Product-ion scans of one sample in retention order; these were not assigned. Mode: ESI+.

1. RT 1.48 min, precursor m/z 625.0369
* 477.9901  4
* 540.0065  11
* 558.0179  4
* 622.0294  100
* 623.0325  17

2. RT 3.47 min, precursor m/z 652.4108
* 89.0569  40
* 133.0840  100
* 177.1126  54
* 219.1238  6
* 221.1408  11
* 635.3863  23
* 636.3925  9
* 652.4079  14

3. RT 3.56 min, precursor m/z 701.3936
* 644.0111  12
* 701.3921  100

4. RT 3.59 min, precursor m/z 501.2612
* 111.0430  7
* 133.0855  11
* 217.0956  6
* 305.1609  6
* 393.2059  7
* 476.2401  15
* 498.2498  60
* 498.7537  45
* 499.2574  13
* 501.2597  100

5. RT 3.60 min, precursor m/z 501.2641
* 89.0562  7
* 133.0848  8
* 137.0589  6
* 217.1075  7
* 251.0794  7
* 305.1560  6
* 498.2521  49
* 498.7519  39
* 499.2564  10
* 501.2607  100

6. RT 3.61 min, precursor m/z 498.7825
* 89.0566  84
* 95.0459  39
* 133.0854  100
* 217.1068  42
* 243.1190  54
* 349.1795  41
* 393.2181  49

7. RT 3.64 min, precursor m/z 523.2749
* 89.0562  5
* 111.0422  4
* 133.0860  4
* 305.1613  7
* 393.2124  7
* 498.2515  6
* 520.2643  61
* 520.7652  35
* 521.2703  14
* 523.2722  100

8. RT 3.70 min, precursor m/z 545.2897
* 89.0571  7
* 133.0827  10
* 337.1087  8
* 393.2125  13
* 437.2419  5
* 520.2719  5
* 542.2776  39
* 542.7793  30
* 543.2800  19
* 545.2848  100

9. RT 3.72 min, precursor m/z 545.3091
* 89.0563  51
* 133.0837  100
* 155.0701  53
* 177.1099  28
* 233.0811  42
* 337.1049  88
* 349.1836  29
* 542.2794  95
* 542.7786  34
* 543.2834  27

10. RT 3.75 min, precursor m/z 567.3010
* 89.0575  8
* 133.0829  17
* 155.0700  8
* 177.1100  9
* 437.2390  8
* 564.2905  33
* 564.7943  22
* 565.2932  14
* 565.7993  7
* 567.2982  100

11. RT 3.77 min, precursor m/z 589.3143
* 89.0576  3
* 133.0839  5
* 393.2065  5
* 437.2387  3
* 564.2884  4
* 586.3038  38
* 586.8074  23
* 587.3074  9
* 587.8046  4
* 589.3127  100

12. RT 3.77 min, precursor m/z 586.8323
* 89.0576  75
* 133.0850  100
* 177.1128  52
* 261.1306  33
* 305.1556  42
* 349.1833  54
* 393.2130  75
* 437.2372  41
* 481.2641  46
* 558.0170  43

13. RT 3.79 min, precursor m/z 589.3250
* 87.0421  12
* 89.0570  31
* 133.0838  46
* 177.1117  12
* 305.1597  11
* 393.2155  16
* 437.2387  18
* 586.3051  100
* 586.8073  58
* 587.3065  35

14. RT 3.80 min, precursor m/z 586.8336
* 87.0416  17
* 89.0575  47
* 133.0838  100
* 155.0667  18
* 177.1123  32
* 261.1312  21
* 349.1825  23
* 393.2112  29
* 437.2380  26
* 558.0214  33

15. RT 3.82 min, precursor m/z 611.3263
* 89.0568  8
* 133.0844  7
* 261.1317  5
* 305.1596  4
* 393.2121  6
* 437.2361  6
* 608.3163  37
* 608.8172  25
* 609.3165  10
* 611.3244  100

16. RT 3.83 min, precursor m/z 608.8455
* 87.0407  23
* 89.0566  58
* 133.0840  100
* 155.0700  26
* 177.1122  35
* 349.1822  24
* 393.2133  41
* 437.2353  21
* 481.2644  37
* 525.2911  24

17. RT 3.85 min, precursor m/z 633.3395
* 89.0570  8
* 133.0851  8
* 349.1836  4
* 393.2095  4
* 437.2373  4
* 481.2638  4
* 630.3269  35
* 630.8320  23
* 631.3311  10
* 633.3383  100

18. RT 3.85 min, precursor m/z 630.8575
* 89.0572  50
* 133.0839  100
* 177.1136  36
* 261.1307  15
* 283.1765  17
* 305.1597  28
* 349.1813  23
* 393.2138  39
* 437.2342  51
* 481.2653  35

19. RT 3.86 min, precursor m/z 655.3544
* 89.0565  9
* 133.0852  13
* 177.1142  9
* 217.1084  5
* 393.2113  7
* 630.3262  5
* 652.3441  35
* 652.8449  22
* 653.3397  8
* 655.3527  100

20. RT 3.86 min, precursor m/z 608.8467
* 87.0414  17
* 89.0566  63
* 111.0406  14
* 133.0851  100
* 177.1118  52
* 331.1733  14
* 375.1996  15
* 393.2147  16
* 419.2343  17
* 437.2316  18

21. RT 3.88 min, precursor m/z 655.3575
* 89.0564  5
* 133.0847  9
* 349.1889  4
* 393.2101  4
* 437.2388  5
* 652.3431  34
* 652.8426  19
* 653.3450  9
* 653.8531  4
* 655.3506  100

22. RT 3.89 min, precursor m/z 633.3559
* 87.0413  19
* 89.0565  65
* 95.0473  15
* 133.0853  100
* 177.1124  47
* 195.1220  15
* 239.1466  16
* 437.2399  19
* 630.3292  71
* 630.8334  56

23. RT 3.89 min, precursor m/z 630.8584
* 87.0427  17
* 89.0563  48
* 113.0562  18
* 133.0846  100
* 155.0728  17
* 177.1115  48
* 243.1252  21
* 331.1753  17
* 349.1878  13
* 437.2398  22

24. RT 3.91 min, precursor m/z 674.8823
* 89.0566  55
* 133.0847  100
* 177.1092  44
* 261.1327  36
* 305.1569  39
* 349.1825  36
* 393.2156  35
* 437.2375  33
* 481.2625  48
* 525.2872  31

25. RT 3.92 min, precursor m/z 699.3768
* 89.0561  7
* 111.0420  4
* 133.0839  19
* 177.1136  4
* 393.2117  6
* 437.2316  4
* 696.3673  19
* 696.8695  15
* 697.3754  13
* 699.3781  100

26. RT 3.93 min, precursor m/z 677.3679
* 89.0558  8
* 111.0418  3
* 133.0850  11
* 437.2405  4
* 481.2618  4
* 674.3538  29
* 674.8531  15
* 675.3574  7
* 675.8581  3
* 677.3626  100

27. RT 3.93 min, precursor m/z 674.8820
* 89.0577  39
* 133.0839  100
* 173.0784  20
* 177.1124  22
* 305.1614  19
* 349.1855  34
* 393.2091  25
* 437.2400  39
* 481.2638  44
* 525.2808  29

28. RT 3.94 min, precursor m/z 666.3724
* 89.0571  10
* 133.0853  19
* 349.1848  14
* 393.2107  6
* 437.2344  13
* 481.2510  9
* 525.2852  6
* 539.9995  8
* 622.0295  100
* 623.0361  18

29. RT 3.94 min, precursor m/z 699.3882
* 89.0572  19
* 133.0847  43
* 305.1533  15
* 349.1845  14
* 393.2099  14
* 481.2614  13
* 696.3699  100
* 696.8701  63
* 697.3726  35
* 697.8740  12

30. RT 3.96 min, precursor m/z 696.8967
* 89.0574  72
* 133.0845  100
* 177.1123  49
* 287.1459  21
* 305.1582  34
* 349.1810  21
* 393.2089  25
* 437.2357  38
* 481.2653  46
* 525.2948  33

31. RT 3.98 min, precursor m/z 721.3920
* 89.0569  9
* 133.0833  12
* 349.1815  6
* 393.2098  7
* 481.2603  8
* 525.2949  6
* 718.3845  27
* 718.8848  20
* 719.3862  9
* 721.3890  100

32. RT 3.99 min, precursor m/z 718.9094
* 89.0572  57
* 133.0839  100
* 144.0763  22
* 177.1112  54
* 305.1572  22
* 393.2090  30
* 437.2419  49
* 481.2592  30
* 525.2894  31
* 569.3134  31

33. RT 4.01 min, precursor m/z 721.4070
* 89.0557  61
* 133.0846  100
* 177.1120  43
* 199.0960  18
* 305.1612  29
* 569.3151  18
* 718.3806  60
* 718.8757  62
* 719.3859  22
* 719.8930  22

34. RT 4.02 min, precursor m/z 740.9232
* 89.0580  55
* 133.0853  100
* 134.0868  24
* 199.1020  29
* 305.1589  33
* 393.1956  24
* 437.2390  43
* 481.2669  48
* 525.2888  38
* 732.9126  25

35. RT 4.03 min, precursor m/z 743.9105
* 89.0553  7
* 133.0827  18
* 177.1127  7
* 437.2456  7
* 481.2621  9
* 525.2910  9
* 740.3945  22
* 740.8981  24
* 741.3971  20
* 743.9056  100

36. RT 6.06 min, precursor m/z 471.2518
* 195.0024  11
* 308.9459  10
* 311.2598  41
* 413.2062  11
* 429.1736  8
* 431.2189  75
* 432.2214  11
* 447.1828  100
* 448.1864  24
* 465.1920  10

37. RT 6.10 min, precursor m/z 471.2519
* 120.9643  7
* 195.0010  8
* 308.9486  10
* 311.2596  48
* 351.2539  9
* 413.2086  9
* 431.2191  100
* 432.2231  12
* 447.1835  71
* 448.1891  19

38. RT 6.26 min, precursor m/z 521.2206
* 136.9291  6
* 154.9430  6
* 172.9471  5
* 228.9795  10
* 329.0789  5
* 391.1570  4
* 429.1743  17
* 447.1828  100
* 448.1851  19
* 465.1921  5

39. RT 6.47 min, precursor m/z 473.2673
* 195.0009  13
* 228.9780  8
* 308.9467  12
* 313.2753  55
* 314.2824  9
* 415.2194  11
* 433.2332  100
* 434.2358  9
* 449.2012  29
* 467.2123  17

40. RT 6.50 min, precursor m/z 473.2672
* 120.9639  7
* 195.0032  11
* 308.9471  10
* 313.2765  54
* 353.2662  7
* 415.2175  13
* 433.2360  100
* 434.2388  11
* 449.2022  22
* 467.2067  19

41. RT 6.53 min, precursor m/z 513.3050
* 102.0530  5
* 313.2764  17
* 513.3049  100

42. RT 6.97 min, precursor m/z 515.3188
* 327.2910  6
* 340.2929  19
* 341.2936  6
* 353.2673  6
* 513.2774  4
* 515.3200  100

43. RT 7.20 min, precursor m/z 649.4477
* 649.4486  100

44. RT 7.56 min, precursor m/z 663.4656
* 622.0303  8
* 663.4649  100

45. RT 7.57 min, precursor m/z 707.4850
* 283.2654  4
* 291.2381  7
* 707.4907  100

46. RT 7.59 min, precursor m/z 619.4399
* 393.9719  20
* 413.9783  14
* 415.9753  15
* 455.9889  18
* 475.9948  20
* 477.9904  46
* 540.0074  100
* 541.0084  10
* 558.0186  38
* 619.4407  43

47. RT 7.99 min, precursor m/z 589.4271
* 558.0204  4
* 589.4296  100

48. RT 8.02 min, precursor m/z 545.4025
* 371.2156  4
* 372.2206  4
* 494.0017  4
* 545.4028  100

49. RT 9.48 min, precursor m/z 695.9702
* 87.0408  100
* 311.2958  39
* 675.4518  59

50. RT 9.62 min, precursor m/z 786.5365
* 117.0898  5
* 175.1332  7
* 313.1917  6
* 389.2536  7
* 786.5357  100

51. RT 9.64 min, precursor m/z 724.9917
* 87.0393  100
* 203.1257  71
* 533.3394  68
* 591.3765  79
* 704.4697  68

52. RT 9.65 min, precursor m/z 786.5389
* 175.1311  6
* 184.0741  6
* 331.2101  6
* 447.2911  5
* 505.3318  11
* 786.5408  100

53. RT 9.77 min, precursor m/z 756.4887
* 203.1274  6
* 341.1898  5
* 417.2505  6
* 475.2795  5
* 649.4117  6
* 733.4966  8
* 756.4919  100

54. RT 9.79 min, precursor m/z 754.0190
* 87.0404  90
* 115.0762  52
* 417.2444  100
* 475.2934  70
* 533.3328  83
* 592.3989  48
* 733.4885  56

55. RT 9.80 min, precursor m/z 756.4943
* 87.0411  5
* 261.1726  4
* 475.2876  4
* 591.3684  7
* 733.4967  5
* 756.4926  100

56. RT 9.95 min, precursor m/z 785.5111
* 87.0409  6
* 475.2889  7
* 765.4951  8
* 785.5142  100

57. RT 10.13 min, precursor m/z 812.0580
* 87.0403  100
* 117.0856  41
* 157.1213  93
* 417.2486  78
* 475.2897  94
* 533.3301  71
* 591.3689  64
* 649.4102  52
* 707.4520  75

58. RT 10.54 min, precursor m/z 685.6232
* 355.2981  7
* 384.3277  72
* 385.3302  21
* 386.3439  100
* 387.3489  18
* 388.3508  7
* 401.3540  30
* 403.3713  24
* 667.6189  21
* 668.6163  10

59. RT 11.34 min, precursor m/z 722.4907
* 439.2032  23
* 495.2662  63
* 496.2712  31
* 551.3293  100
* 552.3331  44
* 607.3925  92
* 608.3926  44
* 663.4526  84
* 664.4523  33
* 685.4359  79

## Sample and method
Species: Leptospira
MS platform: maXis
Sample: method: C18 LC-MS/MS positive mode, maXis; strain: V10; medium: minimal medium
Study: Leptospira-media-test
